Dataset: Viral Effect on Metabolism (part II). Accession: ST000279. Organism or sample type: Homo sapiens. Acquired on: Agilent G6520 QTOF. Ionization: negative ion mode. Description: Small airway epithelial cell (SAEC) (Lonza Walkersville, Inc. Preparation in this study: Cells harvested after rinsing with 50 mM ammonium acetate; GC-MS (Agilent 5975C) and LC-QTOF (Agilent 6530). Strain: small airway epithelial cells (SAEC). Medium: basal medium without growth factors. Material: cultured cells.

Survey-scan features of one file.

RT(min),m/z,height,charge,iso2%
19.65,403.556,9.1e3,2,-
19.69,365.230,2.8e3,-,-
19.80,489.282,2.8e3,-,-
19.87,253.069,3.8e3,-,-
19.94,473.281,3.3e3,1,-
19.99,248.973,2.7e3,-,-
20.00,249.025,3.0e3,-,-
20.02,463.294,3.3e3,-,-
20.07,489.288,2.5e3,-,-
20.12,423.277,2.8e3,-,-
20.22,232.179,2.5e3,-,-
20.25,318.262,5.9e3,-,-
20.33,247.052,4.1e3,-,-
20.53,249.028,3.2e3,-,-
20.58,505.987,5.5e3,1,-
20.65,249.026,3.3e3,-,-
20.72,247.053,3.7e3,-,-
20.72,463.290,2.8e3,1,-
20.92,253.070,3.9e3,1,-
21.08,253.072,3.7e3,-,-
21.18,234.924,3.1e3,-,-
21.22,253.069,3.8e3,1,-
21.42,249.028,3.2e3,-,-
21.48,463.292,2.6e3,-,-
21.82,473.281,2.7e3,-,-
22.12,120.036,3.2e3,-,-
22.42,955.973,3.5e3,-,-
22.42,983.996,3.0e3,-,-
23.13,132.936,3.1e3,-,-
23.32,176.932,2.5e3,-,-
23.45,257.926,3.1e3,-,-
23.55,397.865,2.5e3,-,-
23.73,286.913,3.4e3,1,49
23.75,338.897,3.9e3,-,-
23.77,234.924,5.1e3,-,-
23.88,258.922,1.1e4,-,-
23.98,196.906,2.4e3,-,-
24.00,274.882,3.8e3,-,-
24.03,335.902,4.7e3,-,-
24.05,356.995,3.4e3,-,-
